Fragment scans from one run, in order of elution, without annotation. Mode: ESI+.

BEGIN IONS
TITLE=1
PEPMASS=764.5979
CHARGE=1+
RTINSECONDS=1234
124.9997 2
184.0736 100
185.0772 44
186.0780 47
187.0814 10
END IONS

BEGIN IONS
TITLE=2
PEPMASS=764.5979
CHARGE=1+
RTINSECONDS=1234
184.1609 100
185.0549 51
186.0556 49
187.0359 12
500.4962 3
705.6166 5
END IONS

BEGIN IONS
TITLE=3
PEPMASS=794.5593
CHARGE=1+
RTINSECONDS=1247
184.0435 23
651.6023 12
652.6092 38
653.5613 100
654.2300 2
END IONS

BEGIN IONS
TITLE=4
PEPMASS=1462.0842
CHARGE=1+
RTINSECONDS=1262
577.7279 13
603.5800 100
718.4298 61
741.6816 4
744.7134 4
END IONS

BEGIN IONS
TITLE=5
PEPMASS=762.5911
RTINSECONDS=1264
184.0737 100
185.0772 23
186.0780 9
END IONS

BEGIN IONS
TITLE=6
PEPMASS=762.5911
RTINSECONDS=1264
184.0795 100
185.0796 24
186.0560 7
478.3694 2
506.3793 4
719.6297 2
762.5988 19
END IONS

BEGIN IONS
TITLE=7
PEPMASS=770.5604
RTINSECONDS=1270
184.0298 23
627.6176 11
628.7237 19
629.6002 100
END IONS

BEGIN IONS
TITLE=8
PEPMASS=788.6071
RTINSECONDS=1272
184.0737 100
185.0772 20
186.0780 6
END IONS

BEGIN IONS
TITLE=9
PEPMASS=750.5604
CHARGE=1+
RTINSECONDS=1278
184.0739 100
185.0775 23
186.0783 10
END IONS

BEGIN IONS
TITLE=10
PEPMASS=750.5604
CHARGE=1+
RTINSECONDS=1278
184.0880 100
185.0337 27
186.0824 7
359.3061 3
364.3173 6
387.3484 5
390.2406 3
392.3073 7
603.6214 2
609.5667 6
625.6223 6
626.5708 18
663.5734 7
706.5911 11
707.6171 18
732.4433 7
END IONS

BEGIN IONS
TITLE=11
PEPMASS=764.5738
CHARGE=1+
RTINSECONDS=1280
184.1268 3
361.4188 3
378.3264 100
387.3262 58
404.3260 11
623.4525 3
746.6096 13
END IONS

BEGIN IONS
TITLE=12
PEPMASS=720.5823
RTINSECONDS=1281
184.0538 100
185.0811 25
186.0847 11
478.4403 2
479.4820 4
480.4277 4
END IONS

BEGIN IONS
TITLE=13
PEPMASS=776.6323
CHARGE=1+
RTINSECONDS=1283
184.0492 100
185.0485 23
186.0720 7
385.2659 10
392.2968 27
652.6199 4
732.5969 3
733.5705 9
758.6253 5
END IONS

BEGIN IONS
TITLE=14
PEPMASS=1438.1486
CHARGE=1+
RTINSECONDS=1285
718.5355 59
719.5489 100
720.5667 52
732.5780 8
733.5748 14
734.6000 9
901.8477 5
902.6451 6
903.6199 5
1379.0646 7
END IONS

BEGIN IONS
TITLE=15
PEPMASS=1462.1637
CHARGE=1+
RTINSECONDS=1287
718.5529 89
719.5690 76
732.5736 16
733.6831 14
744.5918 100
745.6042 82
758.5874 15
759.6456 9
901.6412 6
902.6305 5
927.0009 2
927.7837 5
928.6752 8
1403.4879 3
1404.1335 10
END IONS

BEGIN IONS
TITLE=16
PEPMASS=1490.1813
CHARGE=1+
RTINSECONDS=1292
720.6901 14
744.6772 73
745.6993 100
746.7156 69
758.7087 11
759.7256 15
760.8314 11
770.6451 10
927.8151 5
928.7777 9
929.7692 7
1430.5479 3
1431.3937 6
END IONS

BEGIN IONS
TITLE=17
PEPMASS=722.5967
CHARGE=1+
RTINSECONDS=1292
184.0737 100
184.0942 3
185.0773 26
186.0780 11
END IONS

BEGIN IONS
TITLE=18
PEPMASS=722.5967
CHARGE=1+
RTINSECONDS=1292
184.0661 100
185.0575 27
186.0572 12
END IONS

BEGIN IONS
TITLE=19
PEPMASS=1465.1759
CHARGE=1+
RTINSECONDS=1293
720.6493 100
721.6876 83
734.7507 12
735.7404 7
744.6794 66
745.7059 51
758.7224 11
759.7083 9
903.7041 4
904.6851 4
927.7706 7
928.7194 9
1406.2029 8
END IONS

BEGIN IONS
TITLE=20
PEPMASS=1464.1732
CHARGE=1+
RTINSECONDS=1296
720.0527 11
720.6755 100
721.2964 3
734.6873 11
744.5617 83
758.6913 14
903.6954 5
927.8126 8
1405.0178 4
END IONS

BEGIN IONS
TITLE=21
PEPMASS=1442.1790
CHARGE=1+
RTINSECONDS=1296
720.6585 65
721.6803 100
722.6577 53
734.7045 7
735.6696 15
736.6311 7
903.7437 7
904.7407 8
905.7454 6
1383.2773 6
END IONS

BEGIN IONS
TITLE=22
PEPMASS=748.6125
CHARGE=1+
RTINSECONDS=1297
184.0390 100
185.0355 26
186.0413 10
607.5033 3
705.4667 30
END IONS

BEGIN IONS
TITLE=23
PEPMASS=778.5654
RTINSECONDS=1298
385.3161 20
386.3301 40
387.3471 24
389.3333 22
390.3313 47
392.3289 62
393.3369 100
394.4365 49
637.6304 4
735.6285 4
759.5506 5
760.6443 39
END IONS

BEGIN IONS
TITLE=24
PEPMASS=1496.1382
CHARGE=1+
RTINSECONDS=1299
683.7683 4
720.6871 20
721.7318 42
722.7826 25
734.7643 3
735.6993 8
742.6569 8
746.4594 20
747.6791 84
748.6992 100
749.7728 42
750.7296 24
761.8164 16
762.8405 24
763.8398 16
764.8030 10
768.7052 4
775.4755 24
776.6715 27
789.5084 7
790.7710 11
807.9780 4
899.7629 5
930.6630 6
931.9182 4
932.8026 6
957.6483 4
958.9275 5
959.8013 7
1035.1582 4
1121.7723 4
1122.7084 8
1123.4397 4
1124.3135 7
1135.9409 13
1437.1432 25
END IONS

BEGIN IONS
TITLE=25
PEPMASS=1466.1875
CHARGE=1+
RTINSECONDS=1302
720.6688 95
734.7289 13
746.6605 100
747.5492 2
760.6821 12
903.7382 6
929.7566 7
1407.4012 6
END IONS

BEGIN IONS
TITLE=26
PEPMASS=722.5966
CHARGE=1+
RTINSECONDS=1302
184.0735 100
184.0940 2
185.0771 27
186.0779 11
END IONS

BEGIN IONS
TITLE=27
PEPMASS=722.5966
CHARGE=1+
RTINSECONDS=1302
184.0438 100
185.0123 33
186.0180 15
705.4431 2
END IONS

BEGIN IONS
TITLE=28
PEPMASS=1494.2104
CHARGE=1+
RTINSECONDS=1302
746.0570 7
746.7098 63
747.6699 100
748.6685 52
760.6210 11
761.6702 13
762.6470 9
929.7451 4
930.7438 8
931.7678 6
1434.6968 3
1435.3533 5
END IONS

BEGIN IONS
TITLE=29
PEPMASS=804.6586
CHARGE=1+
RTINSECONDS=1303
184.0074 13
188.0266 3
253.1894 5
386.4177 11
387.4155 5
390.3124 11
415.2930 10
418.2264 43
419.3432 59
420.3207 36
421.0453 14
464.3600 15
465.1019 3
466.3949 3
505.1385 4
522.1914 3
523.4717 6
544.6115 6
605.6555 67
619.0756 22
619.7217 19
662.7564 6
663.6053 100
664.6102 5
680.3782 4
685.6830 3
718.7986 4
745.6022 30
746.7073 66
761.5875 64
762.3252 15
768.5269 5
773.9659 9
784.6894 5
786.7697 17
804.6509 14
END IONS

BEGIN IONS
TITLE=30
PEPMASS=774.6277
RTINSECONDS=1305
184.0361 100
185.0357 18
186.0287 5
633.5729 3
731.4943 17
END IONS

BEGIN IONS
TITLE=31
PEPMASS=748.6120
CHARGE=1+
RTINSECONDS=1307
184.0535 100
185.0565 28
186.0624 12
END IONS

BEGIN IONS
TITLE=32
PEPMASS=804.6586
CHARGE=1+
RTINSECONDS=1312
390.3433 100
415.3631 52
523.3674 4
605.6644 2
663.6461 10
703.5987 3
786.6484 13
END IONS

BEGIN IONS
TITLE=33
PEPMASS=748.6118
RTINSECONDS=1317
184.0735 100
185.0770 28
186.0778 10
748.6169 4
END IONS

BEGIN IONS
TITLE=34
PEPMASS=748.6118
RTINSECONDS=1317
184.0704 100
185.0589 30
186.0493 10
748.6066 8
END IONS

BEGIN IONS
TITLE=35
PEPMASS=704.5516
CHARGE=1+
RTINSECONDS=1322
339.3070 3
340.3551 7
341.3700 3
364.2820 12
365.3106 16
366.2947 9
392.3523 3
393.3518 5
394.3646 3
563.5615 100
686.6140 6
END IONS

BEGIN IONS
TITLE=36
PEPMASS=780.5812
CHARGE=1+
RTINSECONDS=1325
295.2996 3
387.2650 28
388.2960 47
389.3773 36
392.2969 76
393.2954 100
394.2791 54
638.9780 3
639.6038 20
721.5818 32
737.5522 7
761.6129 3
762.5913 38
END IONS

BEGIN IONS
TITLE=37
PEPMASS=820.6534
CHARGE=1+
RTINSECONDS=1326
104.1071 8
107.1312 3
125.0001 5
134.8858 3
146.9822 12
163.0150 3
172.8470 3
174.2106 3
181.0237 3
184.0737 100
194.8200 3
205.9726 3
220.0437 3
227.9937 3
287.8654 4
458.1801 3
478.3276 6
506.3669 4
532.3776 6
551.0505 4
637.5552 7
679.5661 6
719.9085 4
746.3254 5
761.5482 11
END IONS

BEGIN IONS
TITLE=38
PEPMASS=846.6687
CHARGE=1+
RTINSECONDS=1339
661.6679 69
705.6425 100
706.2855 4
786.5339 7
788.6292 91
END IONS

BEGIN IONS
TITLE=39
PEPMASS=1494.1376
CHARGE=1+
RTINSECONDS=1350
605.7767 81
606.6591 64
706.5087 30
746.5897 23
747.7133 100
748.6216 28
760.6796 9
1011.0034 4
1434.5769 43
END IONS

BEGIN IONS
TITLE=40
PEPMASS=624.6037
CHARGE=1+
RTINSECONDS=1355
152.9554 4
199.0906 14
221.1064 7
283.2979 71
297.2540 51
303.1450 14
303.9906 9
309.3355 15
311.2303 22
326.2332 5
338.2971 57
339.2654 22
340.4187 49
356.4142 11
359.2542 4
360.0502 14
367.2524 4
368.0599 19
369.4397 5
375.2807 3
410.4398 6
443.1969 7
492.3515 7
502.4352 15
504.7632 8
532.3516 10
537.1956 13
548.5024 100
549.3685 4
550.5582 8
553.7589 8
566.5258 90
568.2746 18
588.5207 6
590.5233 8
605.6263 11
END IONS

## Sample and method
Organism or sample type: Homo sapiens
Acquired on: LTQ Orbitrap Velos
Run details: material: cells; time: 48 h; strain: HEK293T; treatment: viral protein N plasmid
Project: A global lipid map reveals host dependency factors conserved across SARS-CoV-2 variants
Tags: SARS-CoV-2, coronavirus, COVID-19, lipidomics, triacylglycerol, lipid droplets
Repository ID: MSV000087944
